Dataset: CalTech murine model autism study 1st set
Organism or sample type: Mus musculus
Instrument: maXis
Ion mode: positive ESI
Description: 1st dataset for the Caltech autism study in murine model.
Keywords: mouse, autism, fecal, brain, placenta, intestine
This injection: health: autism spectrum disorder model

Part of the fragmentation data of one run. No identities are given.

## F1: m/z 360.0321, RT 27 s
87.0449:7.2
120.0729:8.1
146.1329:7.4
152.0546:9.9
173.9889:8.3
182.0797:33.6
184.0537:9.0
184.0728:10.8
188.9340:8.7
360.0313:100.0

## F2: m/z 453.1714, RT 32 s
86.0950:13.9
132.1027:61.2
137.0444:24.3
148.0606:12.2
212.0534:14.6
240.0492:17.3
258.0591:30.4
276.0695:15.0
304.0650:18.3
322.0761:100.0

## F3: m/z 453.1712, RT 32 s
86.0952:11.7
132.1012:72.3
137.0451:27.1
194.0460:18.9
212.0527:21.6
258.0571:12.5
276.0693:16.3
286.0546:13.5
304.0656:28.0
322.0758:100.0

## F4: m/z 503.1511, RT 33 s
123.0442:10.3
136.0743:47.5
165.0541:30.2
182.0814:100.0
183.0861:8.3
212.0539:8.8
258.0607:7.5
304.0693:12.9
322.0776:46.6
323.0817:6.3

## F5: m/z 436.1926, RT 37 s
86.0965:4.5
130.0488:19.1
132.0784:4.4
132.1024:14.5
148.0589:100.0
158.0434:13.5
162.0160:4.7
305.0955:72.4
306.1028:7.2
393.9996:10.6

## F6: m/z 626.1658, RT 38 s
130.0493:29.9
148.0594:87.3
158.0426:13.0
212.0537:16.8
258.0580:12.4
304.0672:12.5
305.0979:100.0
306.0942:10.6
322.0779:48.2
613.1544:22.0

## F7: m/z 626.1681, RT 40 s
130.0497:21.0
148.0595:100.0
158.0443:13.2
194.0419:8.5
304.0681:9.4
305.0970:93.9
322.0783:29.2
327.0783:13.1
613.1635:10.9
623.0363:7.8

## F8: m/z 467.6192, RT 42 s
130.0485:39.5
177.0291:31.7
212.0547:41.1
231.0436:33.0
235.0227:28.0
258.0633:40.9
304.0610:28.8
307.0829:34.4
322.0749:100.0
355.0693:27.8

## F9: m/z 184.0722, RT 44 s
97.9698:23.5
98.9723:17.4
113.9631:10.3
124.9967:9.8
139.9984:7.4
141.9598:25.0
151.0372:7.6
158.0112:8.7
159.9700:19.9
184.0729:100.0

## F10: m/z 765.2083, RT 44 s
137.0473:6.9
231.0426:17.9
409.0772:10.7
484.1184:10.9
538.1243:7.3
613.0365:8.4
613.1583:100.0
614.1650:24.0
615.1697:8.4
667.0865:8.7

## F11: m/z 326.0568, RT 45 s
140.0058:8.1
145.0561:8.3
181.0591:10.7
221.0418:7.5
243.0083:7.7
257.0782:20.2
266.0215:10.4
318.0464:10.5
320.0179:7.9
326.0559:100.0

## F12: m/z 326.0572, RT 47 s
76.0404:9.9
84.0426:18.7
94.0066:12.3
130.0506:17.0
152.1484:12.3
232.0433:12.0
239.0163:11.1
257.0850:12.0
318.0465:10.8
326.0564:100.0

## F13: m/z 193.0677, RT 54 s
85.0530:7.0
98.9727:7.0
132.9556:18.9
136.0618:100.0
142.9529:7.6
150.9780:13.5
157.1251:8.6
160.9924:7.8
170.0650:74.3
171.0604:17.5

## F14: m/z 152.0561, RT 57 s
89.0582:6.8
132.9606:22.4
133.0853:8.0
135.0298:22.4
143.1257:11.4
148.0388:11.7
152.0578:100.0

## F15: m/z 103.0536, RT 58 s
84.0818:6.3
85.0875:7.0
87.0472:7.0
103.0540:100.0

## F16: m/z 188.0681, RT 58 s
98.9755:32.0
117.0712:9.4
124.0706:11.3
139.0094:8.9
143.1239:13.8
154.9657:10.3
158.0091:10.8
159.9710:10.8
170.1221:14.8
188.0655:100.0

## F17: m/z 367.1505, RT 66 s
120.0784:17.3
137.0450:32.9
144.0799:35.8
170.0579:18.2
230.0802:42.7
236.9682:27.0
247.1096:40.1
253.0231:28.0
332.1143:35.8
367.1525:100.0

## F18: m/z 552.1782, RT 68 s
135.0319:6.4
136.0620:4.8
137.0459:9.6
138.0401:3.1
152.0557:100.0
153.0573:7.7
224.0391:11.2
284.0978:63.9
285.0932:8.1
422.1055:8.0

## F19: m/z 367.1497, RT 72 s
130.0686:15.2
156.0781:14.9
170.0588:14.4
230.0832:33.3
231.0887:15.9
247.1087:16.9
276.1273:13.7
332.1115:32.0
350.1241:36.4
367.1512:100.0

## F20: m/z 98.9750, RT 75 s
98.9741:100.0

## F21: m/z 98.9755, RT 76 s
98.9755:100.0
99.0439:14.6

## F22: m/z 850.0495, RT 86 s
160.9676:6.4
245.9400:9.4
254.9689:8.0
319.9369:9.4
563.9709:12.3
655.9885:11.5
807.8485:6.8
807.9976:100.0
809.0002:31.0
850.0498:62.6

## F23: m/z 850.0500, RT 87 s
163.0577:15.1
164.0668:8.5
247.9339:9.6
563.9625:14.1
675.9743:14.9
808.0000:100.0
808.1949:9.3
809.0137:36.6
810.0093:11.7
850.0466:77.7

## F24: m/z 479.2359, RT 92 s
129.1014:26.0
130.1046:5.6
134.0452:4.5
194.1288:7.0
252.0724:6.6
406.0084:5.0
434.8918:4.9
464.0770:7.2
473.2295:9.3
479.2365:100.0

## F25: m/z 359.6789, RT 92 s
88.0400:100.0
116.0686:25.1
129.1039:33.8
134.0423:56.2
146.1333:19.2
163.0756:26.9
167.1217:21.0
187.1075:19.6
320.6809:20.5
351.4322:23.3

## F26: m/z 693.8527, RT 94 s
136.0631:10.3
240.1371:7.5
252.0685:6.9
252.0940:6.3
323.9973:7.2
464.0869:14.6
554.2986:7.3
626.5856:6.7
636.3453:8.4
693.8523:100.0

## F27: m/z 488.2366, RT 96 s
84.0799:38.5
127.0508:29.2
129.1018:31.6
185.0921:23.1
226.1172:35.2
260.1535:40.9
296.1619:21.9
373.1679:27.1
486.2201:29.6
488.2439:100.0

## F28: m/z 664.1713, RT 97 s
177.0310:14.4
231.0442:22.7
259.1074:10.2
293.0955:12.0
437.1528:21.9
491.1605:9.8
566.1979:39.3
568.1914:8.1
662.2651:7.4
664.1696:100.0

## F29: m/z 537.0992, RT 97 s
127.0511:10.4
127.0878:13.7
130.0484:22.7
136.0617:100.0
232.1138:12.2
293.0962:12.5
428.0400:25.2
437.1457:17.2
508.0016:33.2
537.1036:74.0

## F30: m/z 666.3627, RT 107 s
129.1015:100.0
130.0484:23.5
185.1656:35.1
663.2506:20.8
663.6913:25.6
664.3405:26.2
664.5966:21.7
664.7977:28.9
664.8509:23.5
666.3635:97.6

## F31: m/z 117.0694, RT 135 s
115.0552:11.9
117.0686:100.0

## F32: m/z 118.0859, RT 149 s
116.9683:5.1
117.0676:41.0
118.0865:100.0
118.1219:10.6

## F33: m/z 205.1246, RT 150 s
119.0860:8.0
122.9651:7.1
146.0579:12.5
158.0056:7.4
165.0074:8.8
165.0963:8.8
176.0293:9.4
176.9830:9.4
187.1259:8.3
205.1251:100.0

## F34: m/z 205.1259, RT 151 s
93.0700:7.3
100.9535:5.5
101.1258:5.9
144.9860:8.9
145.1025:4.5
155.9700:5.3
178.1239:5.1
187.1134:15.9
199.9864:4.3
205.1245:100.0

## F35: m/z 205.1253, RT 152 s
75.0260:7.6
107.0492:9.7
150.0636:13.0
157.9699:9.7
163.0256:6.8
163.1178:8.3
164.0480:6.5
181.1245:12.2
181.9911:7.6
205.1250:100.0

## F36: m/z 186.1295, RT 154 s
75.0259:11.0
127.0927:14.8
145.1083:27.5
151.1150:10.7
157.0997:13.1
163.1158:100.0
164.1129:10.7
179.1735:11.3
181.1259:34.7
186.1299:69.8

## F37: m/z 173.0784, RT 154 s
117.0705:13.6
129.0667:10.4
131.9321:23.0
131.9523:11.0
141.0648:13.9
149.9368:14.9
150.0150:7.8
162.0047:10.4
167.9669:10.4
173.0784:100.0

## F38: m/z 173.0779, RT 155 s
93.0683:5.3
108.9110:6.0
123.0092:9.6
131.9287:17.0
132.0037:11.3
143.0020:9.6
149.9398:9.2
155.9689:6.0
158.0971:9.9
173.0769:100.0

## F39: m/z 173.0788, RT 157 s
130.0777:8.9
130.9302:8.6
131.9276:17.1
149.9382:10.9
154.9437:8.0
160.0568:9.7
161.0422:11.1
167.9708:10.0
171.1089:7.4
173.0773:100.0

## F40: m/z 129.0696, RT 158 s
84.0814:7.3
91.0557:5.4
106.9911:4.3
120.0243:6.1
127.0313:5.9
129.0682:100.0

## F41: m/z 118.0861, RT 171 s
98.9787:6.1
118.0853:100.0

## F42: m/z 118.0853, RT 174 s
85.0041:6.5
107.0420:20.9
108.9622:7.4
110.0582:8.3
115.0544:11.3
118.0849:100.0

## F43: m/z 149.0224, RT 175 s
84.0442:7.0
103.0362:5.3
115.0489:6.2
120.9573:3.8
130.0479:4.5
131.9248:3.4
149.0222:100.0

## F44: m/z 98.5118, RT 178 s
87.0029:100.0
90.9500:9.6
96.0102:51.9

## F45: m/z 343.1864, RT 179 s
98.9822:21.3
101.0967:24.2
143.0092:16.7
169.0262:25.8
211.1604:21.3
213.1277:15.8
240.2347:52.9
243.0951:39.6
244.1034:27.1
343.1874:100.0

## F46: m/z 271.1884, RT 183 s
115.9596:8.1
131.0697:10.0
140.9884:10.0
163.0764:10.0
169.1612:8.1
195.1270:12.2
206.8896:13.8
228.0497:8.8
246.9897:9.4
271.1888:100.0

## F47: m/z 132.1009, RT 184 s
86.0928:27.4
87.1000:18.0
90.9024:24.2
99.0815:18.0
111.0191:20.3
130.0855:19.5
132.0982:100.0

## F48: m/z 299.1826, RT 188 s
99.0798:11.6
112.9923:10.6
123.1093:12.6
147.0915:13.6
161.1391:17.7
201.0411:14.3
259.1397:16.4
279.2309:17.7
297.2396:13.0
299.1818:100.0

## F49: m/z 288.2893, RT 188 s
106.0848:22.6
124.0839:10.1
129.0678:11.2
147.0826:12.2
169.0880:7.7
176.0707:9.8
191.1394:8.4
271.1669:8.4
271.2360:8.7
288.2867:100.0

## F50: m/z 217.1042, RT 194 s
91.0540:5.9
132.9572:10.2
133.9301:7.7
139.9656:7.2
171.1305:7.4
174.9647:5.6
197.0406:7.2
210.9603:5.9
214.1098:9.0
217.1031:100.0

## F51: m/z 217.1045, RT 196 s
130.1085:7.8
133.9297:17.4
146.0691:5.3
169.1297:5.3
172.0783:7.6
174.9610:6.6
191.0855:9.6
202.0887:11.6
203.0897:6.1
217.1059:100.0

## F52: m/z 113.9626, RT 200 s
90.9458:37.7
98.9680:13.8
100.0174:23.3
101.9749:16.4
102.0239:15.1
108.0126:17.6
108.9574:20.1
113.9639:100.0

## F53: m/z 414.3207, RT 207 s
104.0671:8.4
119.1225:6.4
157.1037:6.4
159.1218:6.6
218.9021:6.4
334.2911:6.6
350.1657:10.2
379.3036:6.6
390.2105:7.1
414.3199:100.0

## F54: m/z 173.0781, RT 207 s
85.0640:4.8
107.0172:6.7
115.9556:6.9
131.0798:7.8
133.9301:7.4
149.9385:11.7
150.0128:11.0
154.9358:4.5
155.9774:4.8
173.0788:100.0

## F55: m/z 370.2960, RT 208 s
85.0258:22.6
152.0555:4.3
191.1785:4.1
258.0590:5.2
268.2648:24.2
302.1112:6.3
311.2140:4.5
322.1403:5.7
352.1162:4.8
370.2910:100.0

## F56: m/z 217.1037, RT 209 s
99.1174:10.0
107.0690:9.7
117.0658:6.7
150.9637:9.4
151.9441:7.0
155.9705:6.5
160.9901:10.0
173.9822:7.0
195.0479:11.1
217.1039:100.0

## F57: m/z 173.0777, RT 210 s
90.9022:4.1
122.0205:5.8
131.9261:10.6
149.9387:11.8
151.0842:5.5
151.9379:5.8
167.9476:6.5
170.0528:6.0
171.0519:7.7
173.0788:100.0

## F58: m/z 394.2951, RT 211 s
85.0268:15.1
159.1165:4.6
169.1059:8.2
170.9187:6.5
184.9993:5.8
187.1420:5.4
205.0820:5.2
318.9904:5.4
321.7653:4.6
394.2976:100.0

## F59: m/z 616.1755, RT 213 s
437.1923:11.2
495.1501:5.0
497.1512:4.7
498.1473:21.1
499.1603:12.6
557.1632:22.4
558.1616:11.1
559.1750:5.4
614.1844:8.0
616.1731:100.0

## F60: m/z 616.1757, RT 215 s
104.1044:8.9
129.1000:5.2
498.1491:24.3
499.1486:5.7
555.1761:5.6
557.1645:39.4
558.1651:18.6
614.1745:12.7
614.4671:4.6
616.1779:100.0

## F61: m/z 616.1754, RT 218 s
104.1081:6.0
120.0820:6.4
145.0983:6.2
497.1493:7.1
498.1514:31.8
499.1526:8.6
557.1664:52.9
558.1609:11.9
613.9292:6.8
616.1782:100.0

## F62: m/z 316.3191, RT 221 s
101.0622:13.7
204.9172:10.1
218.0259:14.1
225.1104:13.2
235.1014:12.3
238.9714:9.3
256.1281:9.3
261.0987:9.7
296.2679:18.5
316.3179:100.0

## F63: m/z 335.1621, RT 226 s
81.0689:10.4
131.0764:14.7
140.1204:14.7
149.1005:9.6
166.9793:10.8
184.0001:11.6
260.9963:12.4
272.1258:12.4
273.1504:12.7
335.1625:100.0

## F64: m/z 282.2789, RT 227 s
91.0521:6.2
135.0787:7.2
138.1311:6.0
152.0568:12.1
212.2417:7.2
252.2624:19.5
253.2208:7.0
264.2661:16.7
265.2631:10.5
282.2812:100.0

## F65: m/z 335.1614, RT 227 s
191.0788:13.4
249.8352:8.8
256.0034:10.5
287.0193:10.0
289.1357:8.8
313.1045:14.6
319.1222:10.0
333.1160:9.2
333.2081:9.2
335.1577:100.0

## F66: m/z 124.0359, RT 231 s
113.9636:20.4
116.9682:8.7
124.0378:100.0

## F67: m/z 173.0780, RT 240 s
90.9026:7.7
128.9893:8.4
132.0130:10.8
132.8882:7.3
149.9472:7.3
167.0600:8.7
167.9514:5.6
173.0766:100.0

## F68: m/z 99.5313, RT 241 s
91.1137:100.0
96.0070:100.0

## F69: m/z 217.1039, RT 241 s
133.9281:15.1
141.0682:8.9
151.9782:7.4
174.9612:10.7
188.9997:7.1
192.0010:9.5
193.0113:10.1
195.0128:7.7
205.1210:7.4
217.1025:100.0

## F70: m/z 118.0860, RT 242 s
94.9436:6.6
118.0856:100.0

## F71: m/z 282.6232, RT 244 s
81.0581:23.3
136.9304:100.0
154.9401:51.7
172.9909:28.3
181.0832:23.3
196.9826:24.2
216.0673:25.0
216.9734:32.5
228.9791:65.0
248.9427:30.0

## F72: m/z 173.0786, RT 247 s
114.9666:8.0
131.9282:12.9
148.9470:10.0
149.9397:5.5
151.8150:11.6
154.9673:7.1
155.9724:4.8
167.9763:13.2
170.9818:3.9
173.0786:100.0

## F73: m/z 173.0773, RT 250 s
84.9572:9.8
86.0962:6.5
102.8921:4.2
131.9277:8.0
149.9418:15.1
151.0255:8.3
153.9620:5.9
155.9405:4.7
168.0101:8.0
173.0797:100.0

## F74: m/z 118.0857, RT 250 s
108.0140:10.7
118.0858:100.0

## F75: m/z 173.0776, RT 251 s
131.9266:16.6
144.9896:4.5
146.1185:6.3
170.0463:6.3
173.0771:100.0

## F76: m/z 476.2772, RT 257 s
195.0036:12.0
313.2710:11.2
353.2665:4.9
356.9713:4.5
415.2184:14.0
433.1545:6.1
433.2347:57.7
434.2400:14.3
473.7670:6.3
476.2746:100.0

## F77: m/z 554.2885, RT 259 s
93.0683:5.0
105.0723:4.6
109.0994:4.2
117.0678:6.6
354.2843:6.7
413.2677:100.0
414.2721:21.4
471.8589:4.2
543.3018:5.6
554.2814:23.4

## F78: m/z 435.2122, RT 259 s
147.0094:7.2
167.1440:7.7
214.9811:5.0
247.0627:6.5
321.1429:100.0
322.1405:6.1
337.2101:8.3
432.2928:6.3
432.7915:5.9
433.3300:7.9

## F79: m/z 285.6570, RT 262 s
116.9651:53.3
154.9385:55.6
167.0382:77.8
184.0753:91.1
210.9604:86.7
258.0420:71.1
262.0415:53.3
265.1612:80.0
269.2096:71.1
284.1493:100.0

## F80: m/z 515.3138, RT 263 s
86.0981:5.6
104.1060:79.0
146.9825:10.2
296.9374:4.3
313.2741:23.2
449.2044:4.9
459.2483:86.5
460.2558:21.2
478.3268:13.6
515.3145:100.0

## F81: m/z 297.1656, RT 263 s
109.0992:68.4
158.0266:59.2
184.0706:85.5
228.9774:57.9
239.2514:54.0
276.1409:52.6
277.1541:100.0
284.0295:65.8
293.1454:50.0
294.1443:79.0

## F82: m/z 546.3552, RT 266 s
86.0939:11.0
104.1048:12.2
146.9828:26.5
184.0754:33.7
339.2867:54.8
340.2946:11.2
485.2623:34.2
486.2701:10.8
544.3362:100.0
546.3495:60.7

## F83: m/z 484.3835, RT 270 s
89.0585:26.1
133.0847:10.5
134.0931:9.2
141.1606:11.2
327.1942:11.0
328.2027:13.3
467.3585:64.3
468.3757:20.6
482.3073:10.1
484.3867:100.0

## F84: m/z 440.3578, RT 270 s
89.0614:33.7
108.0919:13.8
123.0795:15.0
135.0623:15.0
141.1611:20.3
177.1154:17.1
423.2614:16.7
423.3326:100.0
424.3421:17.1
440.3590:32.9

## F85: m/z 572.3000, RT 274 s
115.9624:34.0
155.0064:20.3
184.0750:66.0
260.0563:22.8
385.2688:20.3
387.2871:100.0
468.2754:19.5
554.2708:19.5
570.3564:86.3
572.2961:65.1

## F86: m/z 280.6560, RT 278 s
89.1084:55.7
95.0842:71.5
118.9181:50.0
136.9296:67.2
180.9577:88.6
184.0726:100.0
192.9524:42.9
196.9964:44.3
228.9789:72.9
264.2329:44.3

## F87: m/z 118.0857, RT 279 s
116.9727:10.3
117.0671:18.9
117.1040:4.5
117.9609:5.4
117.9789:3.9
118.0173:6.2
118.0859:100.0

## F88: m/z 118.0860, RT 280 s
76.9351:12.6
118.0859:100.0

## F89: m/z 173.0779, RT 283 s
84.9605:10.8
109.9589:9.6
128.9855:10.4
132.9315:9.2
149.9590:10.8
150.0124:12.5
152.0525:11.2
155.9749:15.3
169.9529:8.4
173.0777:100.0

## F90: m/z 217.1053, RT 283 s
133.9342:12.0
135.0644:6.0
156.8935:5.4
169.9477:6.3
174.9621:4.9
202.0383:15.4
205.0955:6.9
208.9485:7.4
211.9995:7.7
217.1039:100.0

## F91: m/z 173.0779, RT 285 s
116.0007:7.9
128.0595:4.1
131.9288:12.9
149.9380:4.7
151.9389:7.3
155.0526:4.7
155.9768:6.7
165.9697:8.2
167.0121:7.3
173.0766:100.0

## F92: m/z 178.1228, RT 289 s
116.9862:8.6
119.0489:25.9
123.1079:5.8
135.9268:10.1
137.0716:4.3
178.1238:100.0

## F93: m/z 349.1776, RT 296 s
91.0507:9.8
133.0629:8.1
136.0570:9.8
160.0512:7.5
185.1314:7.8
281.0995:7.8
294.0245:9.8
347.1594:9.5
347.2497:8.4
349.1801:100.0

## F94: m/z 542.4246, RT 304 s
89.0628:43.4
117.0904:21.4
133.0853:27.4
460.6566:19.6
468.7903:19.1
483.0923:28.0
498.4931:42.3
507.5001:100.0
525.3983:79.2
540.5223:22.0

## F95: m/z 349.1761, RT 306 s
89.0598:14.8
133.0849:4.4
136.9280:6.6
187.0735:4.6
266.8303:4.0
280.7982:4.4
282.8438:3.8
311.1251:4.7
329.2939:4.4
349.1767:100.0

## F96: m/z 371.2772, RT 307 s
96.0841:5.6
204.0360:5.4
209.0376:5.6
235.1444:4.5
302.1533:5.6
314.0789:4.5
341.8860:8.0
350.3357:6.2
369.2038:6.7
371.2758:100.0

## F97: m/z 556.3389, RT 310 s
142.0292:13.1
183.1082:14.7
217.1956:13.1
415.3161:32.3
462.8432:13.1
515.3075:13.5
524.8993:13.5
539.3215:18.7
553.2534:16.7
556.3422:100.0

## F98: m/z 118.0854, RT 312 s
104.9364:6.1
118.0850:100.0

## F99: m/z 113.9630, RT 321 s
90.9485:60.9
99.0057:100.0
103.0078:44.9
108.0114:37.7
109.0188:33.3
113.9618:94.2

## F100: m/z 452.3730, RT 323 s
85.0271:34.1
177.1192:14.3
221.1362:8.1
232.8407:16.9
252.9421:10.1
384.1422:10.7
399.2327:10.1
420.0872:8.4
432.2623:7.8
452.3749:100.0
